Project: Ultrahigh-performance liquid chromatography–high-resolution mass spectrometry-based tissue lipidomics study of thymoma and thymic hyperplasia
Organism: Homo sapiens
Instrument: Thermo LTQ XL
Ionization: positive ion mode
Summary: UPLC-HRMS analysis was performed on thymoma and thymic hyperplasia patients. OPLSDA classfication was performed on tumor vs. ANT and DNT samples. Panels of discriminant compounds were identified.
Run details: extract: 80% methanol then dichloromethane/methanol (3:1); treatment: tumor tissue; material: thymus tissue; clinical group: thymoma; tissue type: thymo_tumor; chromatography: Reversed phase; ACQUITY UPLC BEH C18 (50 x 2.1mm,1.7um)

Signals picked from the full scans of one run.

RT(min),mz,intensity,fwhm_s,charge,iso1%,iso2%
11.98,592.564,2.0e4,24,-,-,-
11.98,812.599,1.2e4,19,-,-,-
12.02,734.605,4.8e4,20,1,48,11
12.03,788.554,4.2e4,7,1,49,-
12.05,881.629,1.6e4,28,1,58,-
12.05,811.595,1.6e4,11,-,-,-
12.05,788.530,1.5e4,7,-,-,-
12.06,811.718,1.7e4,25,-,-,-
12.06,970.715,1.4e4,15,-,-,-
12.08,787.661,6.3e4,23,-,-,-
12.08,798.634,5.0e4,24,-,-,-
12.08,618.580,2.0e4,21,1,37,-
12.08,716.557,1.7e4,23,-,-,-
12.09,811.720,1.3e4,9,-,-,-
12.09,663.573,1.2e4,20,-,-,-
12.09,786.602,1.1e4,46,-,-,-
12.11,788.585,7.3e4,6,1,48,-
12.11,817.637,2.5e4,20,-,-,-
12.11,811.633,2.5e4,5,-,-,-
12.11,814.594,1.3e4,14,1,51,-
12.14,890.659,1.7e4,20,1,64,-
12.14,567.580,1.4e4,17,1,44,-
12.17,778.574,4.8e4,16,1,41,-
12.17,662.570,3.3e4,21,-,-,-
12.17,664.586,2.2e4,19,1,46,-
12.19,689.653,2.1e4,14,1,40,-
12.19,196.859,1.2e4,16,-,-,-
12.22,644.596,3.9e4,15,1,37,-
12.22,690.601,3.0e4,16,1,39,-
12.22,676.585,1.2e4,11,1,51,-
12.22,814.603,9.6e3,10,-,-,-
12.22,850.664,9.4e3,25,-,-,-
12.24,824.649,4.0e4,18,1,46,-
12.26,118.086,7.7e4,161,-,-,-
12.26,593.595,2.3e4,42,1,41,10
12.26,837.681,1.9e4,41,1,51,-
12.29,113.107,8.3e4,26,-,-,-
12.29,814.669,1.3e4,14,-,-,-
12.31,840.645,8.0e4,28,1,44,11
12.34,755.576,2.3e4,18,1,13,-
12.38,132.101,6.8e4,62,-,-,-
12.38,104.070,1.5e4,127,-,-,-
12.40,113.107,8.6e4,6,-,-,-
12.40,754.573,5.7e4,17,-,-,-
12.40,566.560,2.6e4,19,-,-,-
12.43,125.107,2.0e4,121,-,-,-
12.45,611.618,4.4e4,17,1,35,6
12.47,113.107,8.5e4,4,-,-,-
12.52,113.107,8.5e4,13,-,-,-
12.52,555.580,1.2e4,15,1,29,-
12.54,118.086,7.8e4,30,-,-,-
12.54,720.552,1.2e4,21,1,47,-
12.54,267.982,9.2e3,129,-,-,-
12.56,823.601,2.0e4,21,-,-,-
12.56,478.496,1.6e4,17,1,28,-
12.56,610.622,1.5e4,16,-,-,-
12.56,195.122,1.1e4,119,-,-,-
12.61,716.557,1.8e4,17,1,46,8
12.63,822.598,4.2e4,21,-,-,-
12.64,875.668,1.1e4,19,-,-,-
12.66,565.565,1.0e4,19,-,-,-
12.70,772.584,1.1e5,37,1,35,8
12.70,746.540,2.9e4,13,1,44,9
12.70,598.575,2.1e4,21,1,33,-
12.70,746.608,2.1e4,12,-,-,-
12.70,747.595,1.6e4,18,-,-,-
12.71,874.665,1.7e4,22,-,-,-
12.71,605.523,1.3e4,25,-,-,-
12.71,862.535,1.3e4,20,-,-,-
12.73,796.583,7.0e4,16,1,41,10
12.73,950.509,1.1e4,19,1,50,-
12.75,768.549,2.6e4,23,1,41,-
12.75,663.649,2.1e4,20,1,37,-
12.75,614.557,1.8e4,20,1,38,-
12.75,605.516,1.2e4,15,1,54,-
12.75,196.859,9.9e3,4,-,-,-
12.76,605.531,1.4e4,9,-,-,-
12.76,792.628,1.2e4,18,1,25,-
12.78,686.571,1.1e5,15,1,34,6
12.78,643.632,1.0e4,24,1,55,-
12.80,746.599,3.7e4,14,1,42,10
12.80,746.546,2.9e4,4,1,35,12
12.80,756.632,2.3e4,17,1,52,12
12.81,618.591,1.3e4,18,-,-,-
12.83,113.107,8.0e4,17,-,-,-
12.83,662.570,5.3e4,20,1,42,-
12.83,522.542,1.7e4,21,1,15,-
12.83,848.649,1.5e4,36,-,-,-
12.83,652.585,9.3e3,18,-,-,-
12.85,592.563,1.1e4,6,-,-,-
12.85,196.863,9.8e3,18,-,-,-
12.86,582.600,8.2e4,21,-,-,-
12.88,240.268,1.1e5,29,1,12,-
12.88,690.602,7.2e4,18,1,36,-
12.90,505.516,9.4e4,22,1,10,-
12.90,787.667,1.4e4,23,-,-,-
12.93,826.684,1.4e4,19,-,-,-
12.93,583.603,1.1e4,24,-,-,-
12.95,521.539,6.9e4,18,-,-,-
12.95,132.101,6.7e4,50,-,-,-
